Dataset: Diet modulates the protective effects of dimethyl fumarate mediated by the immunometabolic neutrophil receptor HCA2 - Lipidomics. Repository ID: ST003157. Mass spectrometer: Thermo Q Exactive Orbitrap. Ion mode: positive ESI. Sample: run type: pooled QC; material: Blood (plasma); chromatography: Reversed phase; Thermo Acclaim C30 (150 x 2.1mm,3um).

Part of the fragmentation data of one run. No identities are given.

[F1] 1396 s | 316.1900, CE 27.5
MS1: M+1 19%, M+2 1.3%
{316.189, 100}
{260.125, 3}
{91.952, 3}
{58.070, 2}

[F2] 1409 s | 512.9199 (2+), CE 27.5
{773.054, 60}
{576.452, 53}
{422.766, 59}
{388.829, 50}
{312.535, 54}
{302.677, 53}
{175.325, 52}
{138.307, 55}
{110.060, 44}
{91.951, 100}
{89.946, 44}

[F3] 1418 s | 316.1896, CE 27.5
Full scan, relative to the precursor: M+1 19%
{316.189, 100}
{260.126, 4}
{256.261, 3}
{209.799, 2}
{194.824, 2}
{91.950, 3}
{50.008, 2}

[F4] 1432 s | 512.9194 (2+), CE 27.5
{655.840, 39}
{378.268, 39}
{308.875, 33}
{249.450, 39}
{191.867, 45}
{183.897, 35}
{164.666, 32}
{115.139, 33}
{105.407, 33}
{99.878, 35}
{91.955, 33}
{91.950, 100}

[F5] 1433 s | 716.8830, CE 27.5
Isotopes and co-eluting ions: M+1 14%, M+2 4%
{542.499, 39}
{500.911, 42}
{352.221, 43}
{240.969, 84}
{226.952, 56}
{221.063, 39}
{105.968, 33}
{92.976, 38}
{91.955, 66}
{91.949, 100}
{73.103, 35}

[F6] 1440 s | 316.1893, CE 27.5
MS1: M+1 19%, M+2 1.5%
{316.189, 100}
{260.128, 5}
{203.943, 2}
{158.924, 3}
{151.941, 3}
{147.142, 2}
{91.951, 4}

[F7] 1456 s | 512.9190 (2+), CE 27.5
{744.721, 50}
{573.622, 34}
{454.304, 50}
{275.320, 35}
{259.952, 44}
{257.852, 37}
{254.168, 34}
{127.480, 31}
{91.952, 100}
{83.649, 29}

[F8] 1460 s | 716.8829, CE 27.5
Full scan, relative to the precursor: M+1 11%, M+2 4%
{417.059, 58}
{358.662, 41}
{349.219, 41}
{307.097, 48}
{240.968, 85}
{226.953, 80}
{182.121, 43}
{126.094, 41}
{91.954, 100}
{91.948, 76}
{82.950, 35}

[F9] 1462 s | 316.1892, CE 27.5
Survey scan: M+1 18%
{316.189, 100}
{260.127, 4}
{91.951, 6}
{75.108, 2}

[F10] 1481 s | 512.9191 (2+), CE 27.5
{811.291, 66}
{351.490, 50}
{346.054, 51}
{224.043, 48}
{222.688, 47}
{142.214, 60}
{105.642, 51}
{98.531, 56}
{91.950, 100}
{89.060, 51}
{78.094, 44}
{77.068, 48}

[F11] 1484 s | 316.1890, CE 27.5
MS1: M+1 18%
{316.189, 100}
{91.954, 8}
{91.948, 5}
{88.879, 2}
{65.022, 2}

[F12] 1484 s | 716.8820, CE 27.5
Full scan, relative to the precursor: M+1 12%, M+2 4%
{274.740, 30}
{240.969, 58}
{239.162, 30}
{226.953, 80}
{91.951, 100}

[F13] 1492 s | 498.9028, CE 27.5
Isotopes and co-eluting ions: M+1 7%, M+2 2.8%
{91.953, 100}
{80.352, 36}
{71.004, 35}
{58.172, 38}
{55.944, 43}

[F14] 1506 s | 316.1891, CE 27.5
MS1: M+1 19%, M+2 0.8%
{316.189, 100}
{260.126, 5}
{244.143, 3}
{214.760, 3}
{155.994, 3}
{91.953, 10}
{91.116, 2}
{75.999, 3}

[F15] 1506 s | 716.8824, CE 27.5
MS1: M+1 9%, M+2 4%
{673.181, 43}
{583.166, 51}
{240.967, 64}
{226.953, 97}
{91.952, 100}
{67.901, 33}

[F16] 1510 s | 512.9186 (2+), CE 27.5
{918.855, 73}
{649.835, 83}
{642.273, 81}
{262.272, 87}
{192.244, 65}
{186.001, 69}
{184.732, 81}
{168.794, 69}
{161.515, 69}
{150.007, 77}
{91.954, 100}
{91.949, 88}
{73.251, 71}

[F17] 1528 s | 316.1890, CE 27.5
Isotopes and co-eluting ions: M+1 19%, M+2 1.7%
{316.189, 100}
{307.175, 3}
{271.233, 3}
{260.127, 6}
{259.119, 4}
{112.028, 3}
{91.951, 8}
{53.896, 2}

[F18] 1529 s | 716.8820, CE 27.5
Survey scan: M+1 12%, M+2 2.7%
{711.501, 40}
{563.971, 38}
{528.878, 42}
{240.967, 95}
{236.783, 32}
{226.953, 100}
{203.114, 34}
{176.977, 37}
{91.954, 69}
{91.949, 61}
{51.055, 28}

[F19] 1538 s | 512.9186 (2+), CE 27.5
{321.657, 59}
{240.969, 58}
{226.953, 50}
{91.950, 100}

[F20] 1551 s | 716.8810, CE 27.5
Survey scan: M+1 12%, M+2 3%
{450.164, 32}
{247.998, 39}
{240.968, 93}
{226.952, 100}
{182.192, 37}
{91.953, 79}

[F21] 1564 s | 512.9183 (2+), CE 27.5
{861.115, 44}
{617.698, 39}
{472.810, 42}
{455.780, 46}
{382.136, 44}
{324.294, 34}
{256.365, 35}
{196.674, 45}
{131.536, 39}
{123.752, 33}
{106.425, 38}
{91.952, 100}
{85.282, 37}
{84.408, 32}
{82.145, 38}

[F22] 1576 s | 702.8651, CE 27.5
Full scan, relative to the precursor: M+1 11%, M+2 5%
{226.953, 100}
{202.843, 25}
{91.951, 97}
{73.882, 23}
{54.976, 20}
{53.898, 20}

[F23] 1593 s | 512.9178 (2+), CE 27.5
{956.643, 94}
{764.298, 85}
{455.037, 81}
{423.028, 76}
{240.967, 100}
{181.870, 71}
{163.101, 67}
{116.399, 63}
{108.003, 64}
{104.293, 65}
{97.851, 75}

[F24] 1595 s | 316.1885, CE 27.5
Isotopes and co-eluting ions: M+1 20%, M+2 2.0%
{316.189, 100}
{241.824, 3}
{162.525, 3}
{157.608, 2}
{105.540, 3}
{102.147, 2}
{98.788, 2}
{91.950, 4}
{84.765, 3}
{78.245, 2}
{67.378, 3}
{61.228, 2}
{55.862, 2}
{54.335, 2}

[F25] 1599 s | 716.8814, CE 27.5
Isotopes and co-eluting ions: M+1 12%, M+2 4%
{649.757, 46}
{240.969, 56}
{187.738, 50}
{113.406, 39}
{98.170, 39}
{91.949, 100}
{65.192, 39}

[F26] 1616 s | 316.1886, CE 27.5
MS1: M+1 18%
{316.189, 100}
{112.134, 2}
{91.951, 6}
{57.864, 2}
{51.728, 2}

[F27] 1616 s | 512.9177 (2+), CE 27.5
{464.337, 39}
{430.275, 29}
{429.515, 38}
{338.556, 32}
{230.456, 30}
{205.283, 29}
{202.753, 25}
{131.507, 27}
{125.153, 28}
{97.582, 24}
{93.951, 24}
{92.868, 25}
{91.950, 100}
{72.665, 25}

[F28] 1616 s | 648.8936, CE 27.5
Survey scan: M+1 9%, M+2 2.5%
{582.812, 37}
{520.671, 35}
{379.110, 38}
{294.286, 39}
{248.105, 35}
{91.953, 100}
{69.926, 30}

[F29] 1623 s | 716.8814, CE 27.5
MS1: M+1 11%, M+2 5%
{579.767, 34}
{380.656, 31}
{367.855, 29}
{240.969, 43}
{226.952, 80}
{157.009, 31}
{121.014, 33}
{91.950, 100}
{64.939, 25}

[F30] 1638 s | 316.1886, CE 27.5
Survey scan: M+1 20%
{316.190, 100}
{260.127, 4}
{256.265, 4}
{244.144, 4}
{91.952, 8}

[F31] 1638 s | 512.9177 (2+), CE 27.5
{522.526, 35}
{240.968, 34}
{216.683, 35}
{172.979, 37}
{164.891, 32}
{111.512, 31}
{91.952, 100}
{78.455, 27}

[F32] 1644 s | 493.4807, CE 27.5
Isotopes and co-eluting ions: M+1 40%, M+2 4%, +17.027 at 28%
{493.482, 100}
{290.339, 6}
{173.212, 7}
{116.053, 15}
{115.057, 8}
{93.037, 37}
{91.950, 12}
{75.026, 20}
{67.933, 6}

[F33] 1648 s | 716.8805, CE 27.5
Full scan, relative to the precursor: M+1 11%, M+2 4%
{428.833, 43}
{255.937, 36}
{240.969, 69}
{226.952, 75}
{145.904, 40}
{91.955, 72}
{91.949, 100}
{64.902, 31}

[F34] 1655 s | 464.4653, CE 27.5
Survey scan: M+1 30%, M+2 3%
{464.467, 100}
{451.919, 13}
{191.928, 9}
{149.832, 7}
{140.064, 7}
{139.965, 8}
{91.951, 20}

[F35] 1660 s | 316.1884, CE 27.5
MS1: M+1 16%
{316.189, 100}
{224.917, 3}
{91.953, 5}
{62.955, 3}

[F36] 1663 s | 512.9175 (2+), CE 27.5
{637.545, 50}
{627.346, 49}
{614.611, 56}
{235.023, 43}
{177.834, 41}
{172.980, 56}
{158.617, 46}
{153.137, 47}
{131.744, 52}
{123.050, 44}
{96.500, 45}
{91.953, 100}
{91.948, 75}
{80.017, 38}

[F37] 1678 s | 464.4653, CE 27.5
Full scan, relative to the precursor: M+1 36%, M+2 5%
{464.467, 100}
{458.757, 7}
{403.764, 7}
{309.341, 8}
{177.847, 8}
{125.865, 9}
{91.953, 16}
{91.948, 9}

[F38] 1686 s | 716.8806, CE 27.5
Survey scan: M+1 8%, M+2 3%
{513.462, 44}
{322.735, 37}
{310.736, 41}
{240.968, 90}
{226.953, 44}
{126.991, 31}
{120.112, 29}
{91.953, 100}
{78.106, 28}
{63.894, 27}
{51.944, 27}

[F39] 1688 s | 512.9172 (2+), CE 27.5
{743.167, 72}
{393.825, 100}
{369.144, 65}
{363.736, 65}
{357.311, 72}
{159.263, 62}
{91.954, 87}
{91.949, 92}
{74.512, 50}
{71.976, 53}
{71.299, 53}

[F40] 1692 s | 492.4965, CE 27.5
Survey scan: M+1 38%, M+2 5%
{492.498, 100}
{176.034, 9}
{91.953, 24}
{91.948, 8}
{51.050, 7}

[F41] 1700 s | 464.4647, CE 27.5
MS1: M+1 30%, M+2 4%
{464.467, 100}
{283.887, 9}
{265.947, 7}
{248.908, 7}
{157.031, 7}
{152.181, 8}
{141.850, 8}
{134.959, 6}
{91.953, 15}

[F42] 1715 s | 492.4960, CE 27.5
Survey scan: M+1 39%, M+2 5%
{492.498, 100}
{480.584, 12}
{287.936, 10}
{178.992, 9}
{91.953, 20}
{87.966, 8}

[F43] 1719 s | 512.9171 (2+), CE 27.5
{861.018, 59}
{690.453, 54}
{237.279, 51}
{230.125, 45}
{131.478, 38}
{91.954, 100}
{91.949, 67}

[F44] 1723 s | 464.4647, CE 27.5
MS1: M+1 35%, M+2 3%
{464.466, 100}
{359.385, 7}
{212.013, 8}
{157.912, 6}
{149.991, 8}
{111.085, 8}
{99.054, 6}
{91.953, 15}
{91.948, 8}
{75.050, 6}
{63.894, 5}

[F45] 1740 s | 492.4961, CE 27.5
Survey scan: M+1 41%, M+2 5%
{492.496, 100}
{111.035, 7}
{100.024, 6}
{91.951, 16}

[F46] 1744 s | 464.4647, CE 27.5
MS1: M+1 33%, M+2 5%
{464.467, 100}
{134.979, 6}
{91.955, 7}
{91.949, 11}

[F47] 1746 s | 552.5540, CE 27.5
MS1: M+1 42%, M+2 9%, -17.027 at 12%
{550.789, 3}
{492.498, 100}
{279.692, 3}
{262.940, 3}
{201.233, 3}
{194.894, 3}
{91.954, 3}
{89.123, 3}
{67.092, 3}

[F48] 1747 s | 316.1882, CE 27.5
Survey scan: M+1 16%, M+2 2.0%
{316.189, 100}
{260.127, 5}
{91.954, 3}
{91.949, 3}

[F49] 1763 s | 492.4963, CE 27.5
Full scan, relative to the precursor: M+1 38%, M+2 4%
{492.498, 100}
{448.927, 9}
{213.207, 9}
{212.019, 9}
{157.977, 8}
{91.952, 22}
{84.983, 8}
{58.069, 7}

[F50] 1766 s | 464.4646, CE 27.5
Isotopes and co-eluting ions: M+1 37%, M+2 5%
{464.465, 100}
{450.275, 6}
{416.462, 6}
{91.951, 15}
{59.896, 6}

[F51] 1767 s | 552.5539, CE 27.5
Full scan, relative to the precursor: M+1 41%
{505.136, 3}
{492.570, 4}
{492.497, 100}
{454.115, 2}
{425.258, 3}
{156.180, 2}
{137.859, 2}
{106.999, 2}
{91.952, 6}

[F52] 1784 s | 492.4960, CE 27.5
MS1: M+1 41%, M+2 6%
{492.499, 100}
{346.695, 9}
{252.900, 8}
{120.056, 7}
{91.954, 11}
{91.949, 18}

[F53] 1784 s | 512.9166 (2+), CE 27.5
{607.984, 36}
{516.751, 39}
{411.832, 42}
{91.953, 100}
{87.662, 33}
{85.965, 31}

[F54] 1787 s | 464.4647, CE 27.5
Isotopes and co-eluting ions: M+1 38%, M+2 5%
{464.466, 100}
{152.110, 6}
{91.951, 14}
{57.026, 5}

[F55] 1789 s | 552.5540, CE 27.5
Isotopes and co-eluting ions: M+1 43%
{492.497, 100}
{345.932, 3}
{323.744, 3}
{210.191, 3}
{189.072, 3}
{136.942, 2}
{91.954, 4}
{91.949, 4}
{71.086, 2}

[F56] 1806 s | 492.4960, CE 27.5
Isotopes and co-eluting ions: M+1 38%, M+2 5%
{492.497, 100}
{388.095, 6}
{338.984, 6}
{268.773, 7}
{128.134, 5}
{126.058, 7}
{91.951, 18}
{62.888, 5}
{52.989, 5}

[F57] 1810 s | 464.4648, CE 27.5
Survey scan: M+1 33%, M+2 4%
{464.467, 100}
{411.906, 6}
{377.160, 7}
{374.784, 5}
{318.193, 7}
{201.812, 5}
{191.803, 5}
{174.853, 6}
{157.067, 5}
{91.951, 11}
{56.952, 4}

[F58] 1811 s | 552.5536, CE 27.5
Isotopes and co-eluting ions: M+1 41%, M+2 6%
{492.559, 2}
{492.497, 100}
{200.190, 2}
{91.953, 2}

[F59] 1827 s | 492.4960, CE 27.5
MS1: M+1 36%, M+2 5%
{492.497, 100}
{391.823, 8}
{91.956, 9}
{91.950, 14}
{76.920, 6}

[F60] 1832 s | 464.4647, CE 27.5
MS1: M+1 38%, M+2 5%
{464.466, 100}
{257.247, 5}
{242.054, 5}
{216.748, 5}
{174.971, 5}
{96.125, 5}
{91.951, 10}
{81.002, 4}

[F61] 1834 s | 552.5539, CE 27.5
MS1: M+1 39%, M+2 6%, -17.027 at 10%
{492.569, 4}
{492.497, 100}
{436.253, 2}
{347.181, 2}
{254.758, 2}
{240.086, 3}
{93.076, 2}
{91.952, 3}
{80.981, 2}
{78.029, 3}
{69.082, 2}

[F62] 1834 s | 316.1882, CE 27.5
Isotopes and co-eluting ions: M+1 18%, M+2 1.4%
{316.189, 100}
{260.128, 4}
{256.263, 3}
{147.162, 3}
{91.949, 3}
{79.939, 3}
{78.021, 3}
{65.035, 2}
{60.953, 3}
{58.998, 2}

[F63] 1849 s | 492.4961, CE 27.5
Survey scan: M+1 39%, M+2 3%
{492.497, 100}
{474.874, 7}
{341.741, 8}
{334.185, 6}
{91.954, 14}
{91.948, 9}
